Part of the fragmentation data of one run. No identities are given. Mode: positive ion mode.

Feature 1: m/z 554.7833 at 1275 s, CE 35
<pre>
'548.7423','11'
'547.9048','8'
'542.6264','5'
'539.8965','4'
'538.4026','8'
'537.2405','11'
'536.2446','100'
'533.2149','4'
'531.3959','5'
'529.1681','5'
'518.2546','27'
'505.9382','12'
'503.1654','4'
'500.2360','14'
'499.2205','7'
'498.4359','14'
'495.9014','15'
'491.7220','6'
'489.4786','4'
'485.3075','9'
'483.2363','6'
'482.1765','5'
'474.9425','14'
'473.3438','6'
'466.3364','4'
'464.4622','10'
'426.7521','4'
'418.0575','4'
'417.2596','5'
'393.1624','11'
'392.2026','5'
'379.2572','5'
'375.9495','6'
'357.1031','6'
'305.3730','4'
'233.0591','7'
</pre>

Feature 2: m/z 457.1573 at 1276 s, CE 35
<pre>
'440.2809','6'
'439.3586','100'
'438.3750','23'
'429.3300','8'
'426.3637','25'
'421.1191','23'
'414.4628','11'
'411.3826','17'
'406.1712','14'
'402.1007','13'
'399.1207','20'
'395.2475','6'
'383.1421','4'
'379.1002','10'
'368.9250','9'
'367.8839','8'
'366.9321','4'
'355.2009','16'
'351.6675','8'
'339.1490','44'
'311.2427','8'
'309.2540','14'
'302.8838','9'
'295.3055','45'
'293.9315','3'
'259.1607','8'
'249.2169','10'
'248.1923','11'
'227.1699','26'
'222.2802','5'
'211.0166','4'
'195.1017','3'
'189.1603','11'
'163.1589','16'
'162.1403','10'
'153.0588','4'
</pre>

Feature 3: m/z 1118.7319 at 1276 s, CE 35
<pre>
'1085.7778','97'
'1068.2822','19'
'985.9795','16'
'961.2560','14'
'803.1094','38'
'793.3958','11'
'747.5431','37'
'732.6042','78'
'716.1802','19'
'662.4478','17'
'631.3430','48'
'588.4138','100'
'393.4324','37'
'339.2628','15'
</pre>

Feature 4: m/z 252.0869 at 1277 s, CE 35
<pre>
'233.9461','100'
'207.1909','4'
'206.0481','95'
</pre>

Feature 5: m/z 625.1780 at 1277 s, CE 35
<pre>
'607.2917','20'
'606.4171','8'
'593.2814','2'
'478.9608','18'
'413.3597','11'
'395.2455','2'
'381.1210','3'
'317.0692','100'
</pre>

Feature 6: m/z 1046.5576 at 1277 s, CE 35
<pre>
'1029.4941','5'
'1028.4536','100'
'914.5355','2'
</pre>

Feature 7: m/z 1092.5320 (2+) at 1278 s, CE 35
<pre>
'1722.4779','35'
'1565.5939','7'
'1561.5454','15'
'1560.4911','68'
'1547.4554','9'
'1516.6349','9'
'1500.1223','7'
'1398.1429','7'
'1267.6812','8'
'1266.6650','29'
'1104.5392','9'
'1074.5244','12'
'1044.6156','11'
'1032.5383','53'
'1026.4651','35'
'1025.8618','13'
'1017.1835','19'
'1002.3438','29'
'942.3866','21'
'900.5416','7'
'864.4252','35'
'863.7007','15'
'855.3859','100'
'846.3356','15'
'837.2716','20'
'822.2924','14'
'783.5085','45'
'774.4532','78'
'773.8178','24'
'765.4779','10'
'649.9156','7'
'624.2931','32'
'606.4883','29'
'604.4033','8'
'462.2003','29'
'444.4063','42'
</pre>

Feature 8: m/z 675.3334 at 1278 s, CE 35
<pre>
'665.7191','8'
'657.1641','100'
'649.6301','22'
'639.1624','23'
'631.4991','4'
'629.4055','4'
'621.2180','21'
'613.5131','4'
'609.2097','5'
'603.4135','9'
'588.6300','7'
'585.6216','3'
'553.2847','7'
'549.8849','15'
'546.3837','8'
'544.3314','3'
'539.1049','4'
'536.2460','6'
'520.5862','5'
'518.2138','9'
'513.0534','14'
'509.0263','10'
'504.3421','3'
'500.4808','5'
'494.8387','8'
'477.9339','3'
'467.0956','4'
'463.4178','4'
'401.3965','2'
'398.4142','3'
'341.9948','6'
'317.0035','8'
'286.3019','4'
'259.9549','3'
'248.0970','3'
'231.1704','3'
</pre>

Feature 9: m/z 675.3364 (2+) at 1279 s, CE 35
<pre>
'938.5550','5'
'893.4282','8'
'706.7061','5'
'700.1359','6'
'657.2374','100'
'643.3220','26'
'639.4958','17'
'631.5455','6'
'621.2686','15'
'617.3315','5'
'615.2697','2'
'612.2675','5'
'610.0175','2'
'609.2147','4'
'602.3637','12'
'574.1408','4'
'553.6605','10'
'536.2612','6'
'527.2926','7'
'521.8777','3'
'519.3243','10'
'518.1781','4'
'517.1192','4'
'513.2928','13'
'500.3713','5'
'467.5514','2'
'464.3893','3'
'455.5135','7'
'446.2932','3'
'435.4174','3'
'429.2008','2'
'409.2592','5'
'351.6392','4'
'350.9863','5'
'303.1341','5'
'291.4298','3'
</pre>

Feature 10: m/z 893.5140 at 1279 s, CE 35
<pre>
'867.4072','43'
'843.4924','8'
'829.4078','29'
'827.4504','11'
'817.8199','20'
'812.2459','52'
'804.9080','30'
'798.2746','24'
'765.5933','9'
'761.1591','97'
'745.7556','13'
'731.4433','33'
'730.8039','29'
'712.9241','22'
'701.2322','36'
'696.3811','9'
'681.0472','23'
'666.1539','11'
'652.1588','9'
'632.1525','12'
'610.3163','18'
'599.0612','100'
'591.1779','13'
'581.1998','64'
'570.4318','13'
'568.7515','76'
'562.8342','22'
'550.6030','17'
'514.6868','12'
'510.0533','13'
'448.9971','13'
'437.2687','20'
'419.1586','46'
'401.3411','46'
'387.1196','10'
'287.3212','10'
</pre>

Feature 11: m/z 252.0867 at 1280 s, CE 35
<pre>
'233.9810','100'
'207.2461','4'
'206.0885','89'
</pre>

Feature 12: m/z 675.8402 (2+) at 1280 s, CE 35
<pre>
'1009.4416','8'
'787.8421','30'
'774.7976','13'
'658.2321','61'
'657.1913','100'
'644.2125','13'
'643.1324','17'
'640.3243','22'
'639.3482','22'
'632.3332','13'
'618.6349','12'
'604.3646','24'
'603.6807','12'
'589.9031','12'
'572.5911','10'
'547.7495','12'
'536.3246','13'
'528.3079','16'
'526.1236','7'
'525.3765','10'
'514.3137','8'
'513.1770','28'
'500.2615','16'
'499.3320','17'
'481.2161','14'
'478.1805','18'
'476.8583','8'
'463.1888','8'
'459.4185','12'
'456.5545','17'
'374.3046','12'
'346.2397','8'
'331.2352','12'
'320.3751','12'
'315.1829','10'
'277.0037','11'
</pre>

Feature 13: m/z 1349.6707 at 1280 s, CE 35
<pre>
'1155.4255','58'
'1107.8679','20'
'957.0392','56'
'892.4196','100'
</pre>

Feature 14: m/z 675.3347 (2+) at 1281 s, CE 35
<pre>
'1061.6619','5'
'926.4529','6'
'919.4096','7'
'813.6177','7'
'782.9416','9'
'771.6001','6'
'657.1028','100'
'643.3531','31'
'639.2244','17'
'621.1025','8'
'613.3846','10'
'612.5848','10'
'603.3664','11'
'599.3139','16'
'577.7916','6'
'571.3954','9'
'556.0521','5'
'550.5496','11'
'536.3038','8'
'530.3337','18'
'518.1232','11'
'513.0768','9'
'501.8004','7'
'500.4388','10'
'477.9774','6'
'477.0608','15'
'471.2938','8'
'465.1319','7'
'427.5346','11'
'421.7470','7'
'312.1954','10'
'287.8833','15'
'283.4402','7'
'269.2819','7'
'261.1509','9'
'221.6049','11'
</pre>

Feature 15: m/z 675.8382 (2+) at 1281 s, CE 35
<pre>
'1073.2950','6'
'1033.4998','5'
'752.1683','19'
'658.3364','60'
'657.2888','100'
'652.8477','13'
'644.4328','19'
'643.2522','7'
'640.3387','13'
'639.6486','35'
'638.9051','10'
'632.5398','8'
'631.5719','9'
'613.4910','10'
'600.2685','17'
'595.3248','7'
'585.3873','13'
'582.8079','9'
'550.3154','9'
'528.7841','6'
'518.1456','14'
'516.6874','5'
'514.2825','5'
'512.3010','23'
'509.0320','13'
'500.4371','10'
'499.3278','10'
'486.5541','9'
'475.1769','8'
'473.1309','6'
'472.3073','6'
'464.7017','5'
'419.9316','5'
'417.4346','7'
'335.3742','7'
'204.3062','5'
</pre>

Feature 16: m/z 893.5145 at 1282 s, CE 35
<pre>
'875.1950','100'
'857.4022','42'
'849.6917','22'
'831.3958','10'
'817.9170','37'
'804.0266','17'
'802.2717','19'
'786.7469','40'
'781.2502','13'
'761.1237','55'
'755.3217','8'
'746.3171','42'
'742.4423','31'
'736.4440','17'
'732.4810','26'
'730.7221','55'
'712.9517','17'
'688.3764','9'
'620.0527','42'
'599.1528','54'
'585.1342','20'
'581.4579','37'
'570.5188','10'
'569.2360','18'
'567.8006','9'
'563.3030','27'
'532.3080','11'
'519.1185','11'
'469.3613','17'
'441.1917','15'
'436.8845','8'
'426.0656','43'
'424.9770','10'
'419.1008','60'
'400.8371','7'
'388.1805','24'
</pre>

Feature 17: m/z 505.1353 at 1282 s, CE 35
<pre>
'488.2370','9'
'487.2878','75'
'486.3324','27'
'475.2648','4'
'473.1304','6'
'469.2928','15'
'465.1837','8'
'460.1944','4'
'459.1433','18'
'456.4170','3'
'454.1041','4'
'451.4072','8'
'447.7988','3'
'445.1879','51'
'444.2569','100'
'436.0403','6'
'430.4476','4'
'416.3333','5'
'415.0497','4'
'400.9704','4'
'347.3846','3'
'342.9294','4'
'327.2112','4'
'326.1488','3'
'325.2328','26'
'316.1342','5'
'312.1676','4'
'306.9861','5'
'306.1595','3'
'303.0582','10'
'295.1005','4'
'284.3341','3'
'274.3438','4'
'217.1614','4'
'180.9815','9'
'163.1224','20'
</pre>

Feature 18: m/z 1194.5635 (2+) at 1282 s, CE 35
<pre>
'1770.6202','6'
'1723.5824','16'
'1722.4320','15'
'1561.5045','19'
'1560.4283','13'
'1267.4045','10'
'1266.4167','10'
'1164.8772','15'
'1128.7024','17'
'1114.1013','40'
'1113.4442','19'
'1105.4194','8'
'1104.5498','18'
'1083.7900','7'
'1047.7517','22'
'1044.4259','10'
'1038.5493','7'
'1032.8176','9'
'967.5037','7'
'966.7423','100'
'957.8036','25'
'936.8035','27'
'886.0205','30'
'885.3944','37'
'876.5597','15'
'855.7792','28'
'846.6425','8'
'829.3135','12'
'828.2939','20'
'804.6037','9'
'769.4243','7'
'768.3538','13'
'667.3712','10'
'666.3193','30'
'607.5278','6'
'606.3506','22'
</pre>

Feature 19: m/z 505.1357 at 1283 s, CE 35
<pre>
'488.2385','6'
'487.2966','61'
'486.1222','16'
'475.2369','3'
'473.5560','8'
'470.9698','3'
'469.4565','6'
'468.4836','17'
'459.1514','6'
'451.0333','14'
'445.4593','44'
'444.3925','100'
'440.7694','3'
'437.1330','3'
'430.3521','9'
'415.1654','5'
'412.2688','3'
'386.7034','3'
'381.0593','3'
'372.0669','2'
'358.1517','3'
'354.9940','5'
'344.8983','5'
'343.2182','5'
'341.1873','2'
'327.9135','2'
'327.0417','2'
'325.0909','19'
'319.1905','4'
'311.9486','3'
'289.2317','2'
'273.2490','9'
'233.2423','3'
'227.2442','6'
'216.2181','2'
'162.9656','24'
</pre>

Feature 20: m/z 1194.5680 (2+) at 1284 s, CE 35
<pre>
'1723.5662','8'
'1722.6721','11'
'1561.5640','13'
'1560.5792','10'
'1267.4431','9'
'1266.3540','7'
'1164.8987','13'
'1128.7903','19'
'1122.3710','5'
'1113.7661','38'
'1105.5209','7'
'1104.5396','14'
'1047.8269','16'
'1044.4553','5'
'1038.7312','5'
'966.8931','100'
'957.7872','11'
'936.7059','22'
'885.6709','51'
'876.8938','12'
'876.2507','5'
'855.6987','30'
'846.8392','10'
'829.3495','6'
'828.2952','15'
'826.1588','5'
'810.6510','6'
'804.6932','9'
'769.4459','5'
'768.3645','7'
'738.6537','5'
'667.4825','10'
'666.3469','14'
'648.3825','5'
'607.4485','8'
'606.4664','16'
</pre>

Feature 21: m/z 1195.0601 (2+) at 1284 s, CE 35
<pre>
'1769.5544','5'
'1722.5052','22'
'1561.5153','5'
'1560.3900','15'
'1500.4814','9'
'1266.4594','19'
'1164.2889','15'
'1129.0413','9'
'1128.3235','15'
'1122.4462','6'
'1119.3950','6'
'1113.5369','54'
'1105.1429','6'
'1104.3617','22'
'1083.4142','9'
'1047.4692','15'
'1044.4453','11'
'1032.4375','10'
'1017.5468','7'
'966.4114','100'
'957.5022','20'
'936.4663','28'
'900.4353','7'
'886.0883','7'
'885.3988','48'
'876.3522','20'
'855.4247','18'
'846.5194','7'
'828.2347','22'
'819.3865','5'
'810.4042','6'
'804.4395','12'
'768.3478','11'
'666.3989','30'
'648.3104','5'
'606.2994','20'
</pre>

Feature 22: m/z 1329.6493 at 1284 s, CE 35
<pre>
'1035.3184','100'
'1014.5084','78'
</pre>

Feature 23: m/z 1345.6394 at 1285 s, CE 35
<pre>
'1191.4148','100'
'727.5369','83'
'588.2051','86'
</pre>

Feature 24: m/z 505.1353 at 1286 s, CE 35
<pre>
'487.9910','7'
'487.1224','95'
'486.5222','24'
'478.7954','6'
'473.4220','9'
'469.4729','21'
'468.6921','6'
'460.2355','5'
'451.2778','14'
'445.3635','46'
'444.3756','100'
'434.9560','7'
'426.2287','4'
'416.2580','5'
'415.3470','9'
'399.3193','6'
'393.3477','5'
'381.1710','4'
'365.2330','4'
'363.0659','9'
'362.0668','5'
'358.1600','6'
'345.0739','10'
'343.3138','19'
'327.1134','5'
'326.1345','4'
'324.9462','11'
'321.2137','9'
'311.2177','6'
'283.8035','4'
'260.9803','7'
'257.1563','5'
'224.9509','5'
'221.0399','7'
'179.1953','5'
'169.1995','7'
</pre>

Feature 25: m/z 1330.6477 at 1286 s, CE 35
<pre>
'1312.8977','8'
'1297.1788','56'
'1270.7601','9'
'1270.1136','32'
'1265.4397','100'
'1240.6904','13'
'1225.7227','9'
'990.3057','26'
'946.3026','38'
'806.3947','30'
'756.1223','14'
</pre>

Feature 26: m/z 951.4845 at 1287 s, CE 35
<pre>
'936.4095','32'
'933.2000','78'
'922.6431','100'
'919.4627','14'
'911.8152','25'
'907.3552','15'
'905.3882','8'
'890.5617','18'
'887.0382','22'
'810.4351','12'
'793.2490','16'
'789.5178','14'
'788.9018','83'
'787.3129','30'
'779.2751','61'
'777.4496','8'
'757.5955','13'
'667.0865','8'
'665.4084','16'
'636.0109','19'
'609.2849','18'
'595.0716','32'
'481.3015','23'
'332.2013','11'
'317.3022','31'
</pre>

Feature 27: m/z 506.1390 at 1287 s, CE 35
<pre>
'498.0945','8'
'492.1900','5'
'488.3081','100'
'487.2525','32'
'479.2623','5'
'478.5130','6'
'475.6710','5'
'474.0443','12'
'470.4967','13'
'467.0253','10'
'462.1999','6'
'460.1745','7'
'452.3499','12'
'446.2141','18'
'431.2576','58'
'430.3008','10'
'428.3784','6'
'424.9043','14'
'416.7572','9'
'404.2523','6'
'403.0455','28'
'401.3544','11'
'395.4289','8'
'385.3484','11'
'374.4082','11'
'371.0286','7'
'344.2962','44'
'331.2723','11'
'326.1372','8'
'319.0614','4'
'298.1873','4'
'204.2442','9'
'202.1567','5'
'177.1551','24'
'171.0957','13'
'142.9720','6'
</pre>

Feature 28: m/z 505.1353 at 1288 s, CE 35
<pre>
'495.9247','8'
'488.2803','8'
'487.3592','100'
'486.5233','26'
'473.1738','5'
'469.1751','53'
'463.2211','9'
'459.2133','7'
'451.4703','8'
'445.2655','21'
'444.4039','52'
'443.4128','6'
'442.4509','3'
'427.1999','4'
'417.7793','6'
'416.1930','4'
'405.1916','6'
'384.3554','8'
'381.3074','3'
'379.3481','10'
'377.1356','4'
'367.2609','7'
'359.0476','4'
'343.2834','15'
'336.2673','4'
'335.3780','5'
'324.9675','6'
'311.1956','4'
'291.0486','4'
'285.1942','5'
'274.1968','4'
'273.0755','3'
'225.2440','6'
'181.1086','12'
'165.0620','6'
'147.1912','4'
</pre>

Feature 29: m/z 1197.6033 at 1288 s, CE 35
<pre>
'1179.3218','100'
'1167.0156','35'
'1137.6079','16'
'1121.5321','12'
'1116.4294','23'
'1108.9929','6'
'1106.5709','7'
'1099.0337','6'
'1086.7103','6'
'1035.6309','5'
'1034.7323','10'
'969.3073','25'
'968.6595','12'
'967.1321','12'
'960.2738','21'
'959.3462','24'
'888.0338','37'
'878.9204','32'
'877.9364','8'
'863.0353','14'
'857.1035','11'
'849.1915','37'
'822.0561','19'
'805.6389','23'
'790.9211','11'
'772.8900','18'
'746.6226','19'
'739.7289','7'
'666.8130','9'
'666.0763','17'
'610.3453','10'
'608.4865','8'
'607.1231','9'
'590.1144','8'
'543.0578','17'
'414.3578','7'
</pre>

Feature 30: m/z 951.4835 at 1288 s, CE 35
<pre>
'933.5623','59'
'932.9495','13'
'919.2230','13'
'915.4720','29'
'907.4744','14'
'861.1624','9'
'844.7521','11'
'789.0343','100'
'786.5411','9'
'756.4417','8'
'750.4597','5'
'665.1097','7'
'644.2140','9'
'627.0759','12'
'626.2940','10'
'609.1854','4'
'601.2803','8'
'585.4138','12'
'536.4291','16'
'533.4831','7'
'481.0779','20'
'465.0597','9'
'410.3187','5'
'354.1957','17'
'335.0168','12'
'333.1935','7'
'332.2965','28'
'331.1678','40'
'327.1361','3'
'319.0708','4'
'317.2054','11'
</pre>

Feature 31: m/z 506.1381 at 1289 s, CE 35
<pre>
'497.2127','9'
'496.3076','12'
'489.3927','11'
'488.2587','100'
'487.5528','25'
'470.4474','9'
'469.4626','13'
'467.7049','24'
'460.2394','5'
'452.1153','5'
'451.2478','5'
'447.8143','5'
'446.0932','12'
'445.3148','9'
'431.1763','18'
'415.8523','7'
'406.2357','7'
'402.7912','5'
'385.3318','6'
'375.2444','7'
'374.1025','6'
'363.2982','7'
'353.0150','6'
'344.1964','24'
'330.1467','6'
'323.7141','20'
'318.0562','14'
'300.0768','5'
'291.2268','6'
'267.2273','5'
'261.1902','7'
'258.2458','11'
'218.1170','6'
'195.0980','14'
'171.1479','7'
'164.1686','6'
</pre>

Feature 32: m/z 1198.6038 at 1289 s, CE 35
<pre>
'1180.0654','56'
'1153.9901','12'
'1106.5144','9'
'1098.8672','31'
'969.8807','47'
'968.9365','100'
'886.1473','9'
'854.1880','24'
'789.8324','28'
'745.5306','17'
'742.2136','15'
'694.2895','12'
'616.3202','17'
'583.4680','23'
'579.7277','24'
</pre>

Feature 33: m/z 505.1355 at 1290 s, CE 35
<pre>
'496.5274','10'
'495.8163','10'
'491.8845','25'
'487.4008','100'
'486.6626','32'
'473.9328','8'
'469.3541','25'
'461.2851','10'
'460.4537','7'
'459.0554','9'
'452.2237','12'
'451.4175','7'
'445.4081','55'
'444.1885','75'
'431.2737','11'
'430.3120','38'
'420.6835','8'
'416.7400','7'
'411.9928','15'
'384.2996','10'
'370.3683','7'
'367.2531','9'
'341.1691','10'
'335.1638','10'
'332.3466','7'
'323.2773','9'
'313.2184','9'
'305.2313','10'
'269.1414','11'
'261.2191','8'
'257.1135','9'
'252.2523','7'
'239.0999','8'
'233.1061','7'
'162.9333','10'
'152.0469','7'
</pre>

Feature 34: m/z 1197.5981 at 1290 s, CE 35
<pre>
'1180.4042','13'
'1179.4131','63'
'1178.5972','19'
'1167.4346','15'
'1166.7186','31'
'1147.6505','28'
'1115.5841','72'
'1107.8442','39'
'1107.0093','34'
'1105.3037','18'
'1077.6410','14'
'1049.9340','7'
'1035.4204','8'
'1034.4529','33'
'1015.6066','6'
'968.8989','100'
'953.5402','12'
'887.9304','50'
'886.4180','44'
'884.4830','12'
'857.5214','40'
'848.7950','22'
'847.9817','81'
'830.4363','13'
'828.5366','8'
'810.3640','14'
'775.7662','21'
'752.2712','9'
'700.8704','22'
'670.5959','10'
'668.5453','14'
'667.5839','8'
'608.6458','17'
'589.7217','12'
'577.2067','7'
'505.4756','7'
</pre>

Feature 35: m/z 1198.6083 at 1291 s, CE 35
<pre>
'1179.2556','20'
'1174.4673','14'
'1161.7931','43'
'1138.8766','37'
'1078.8641','100'
'1066.3070','63'
'1052.2924','56'
'1036.2919','11'
'1018.1906','43'
'717.1021','19'
'667.5781','63'
'574.5726','52'
</pre>

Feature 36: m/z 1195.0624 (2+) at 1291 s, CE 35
<pre>
'1770.3596','6'
'1769.3894','6'
'1722.5105','17'
'1607.6222','5'
'1560.4281','23'
'1266.3400','20'
'1164.3770','16'
'1128.5752','19'
'1122.3888','6'
'1119.5004','5'
'1113.3702','65'
'1104.4249','28'
'1083.3838','7'
'1047.5151','21'
'1044.4232','10'
'1032.3435','13'
'966.5304','100'
'957.4817','26'
'942.3599','9'
'936.4852','20'
'900.5977','6'
'885.4222','74'
'876.6628','18'
'855.5054','23'
'828.4037','23'
'825.4518','5'
'819.3750','5'
'804.4430','24'
'774.2188','9'
'750.3883','6'
'738.1622','5'
'708.4126','5'
'666.2991','27'
'657.3477','7'
'606.3585','18'
'444.2890','8'
</pre>

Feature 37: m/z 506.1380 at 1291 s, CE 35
<pre>
'493.4088','8'
'489.4874','6'
'488.2712','100'
'487.2046','18'
'483.5909','37'
'479.1221','11'
'474.8085','6'
'474.2022','15'
'471.1533','10'
'470.3844','22'
'469.6709','13'
'454.0744','20'
'446.2870','8'
'445.3743','15'
'432.0564','7'
'431.2929','18'
'430.2441','16'
'425.4504','9'
'417.2058','9'
'385.4025','7'
'373.0242','9'
'358.2629','6'
'352.3626','6'
'347.4247','5'
'344.1501','13'
'343.1269','11'
'341.3669','6'
'331.2955','8'
'318.1044','9'
'286.0492','8'
'258.0735','5'
'247.0642','10'
'221.1562','8'
'195.0017','50'
'177.1452','9'
'165.0556','7'
</pre>

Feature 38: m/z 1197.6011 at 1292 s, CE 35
<pre>
'1179.5714','100'
'1178.1541','27'
'1130.9155','15'
'1122.1532','13'
'1116.5651','6'
'1115.6791','11'
'1035.4248','31'
'1034.4869','56'
'1019.1187','16'
'968.9736','69'
'968.2715','51'
'966.9847','12'
'961.2695','37'
'887.8119','33'
'878.0262','49'
'806.4559','19'
'805.4498','51'
'782.2257','68'
'776.3817','28'
'740.8837','42'
'414.3921','27'
</pre>

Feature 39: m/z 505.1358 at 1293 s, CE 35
<pre>
'495.2120','12'
'487.2679','100'
'486.4842','58'
'473.2096','13'
'469.2358','35'
'461.3235','9'
'460.5528','8'
'451.3104','8'
'448.6589','6'
'446.4453','7'
'445.3873','22'
'444.0315','9'
'436.4006','19'
'435.6570','9'
'433.1429','6'
'431.4131','53'
'430.3987','98'
'424.3085','6'
'413.4103','8'
'412.3482','19'
'394.4165','9'
'383.2125','8'
'361.4254','10'
'343.1798','8'
'340.1464','6'
'326.1551','7'
'309.3069','14'
'307.2943','7'
'305.9992','9'
'288.9628','17'
'259.2298','8'
'239.1807','7'
'195.1600','14'
'189.1707','6'
'179.8873','7'
'165.0625','6'
</pre>

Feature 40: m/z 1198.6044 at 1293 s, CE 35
<pre>
'1180.9194','77'
'1138.4626','24'
'1106.4056','35'
'1062.4059','18'
'1035.0085','24'
'1028.5999','43'
'932.5299','20'
'884.4457','65'
'852.3130','30'
'764.4946','100'
</pre>

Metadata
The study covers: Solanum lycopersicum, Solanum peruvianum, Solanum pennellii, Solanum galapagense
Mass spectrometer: LTQ-FT (Thermo Fisher Scientific)
This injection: cultivar: LA0372; organism: Solanum peruvianum; tissue: fruit
Data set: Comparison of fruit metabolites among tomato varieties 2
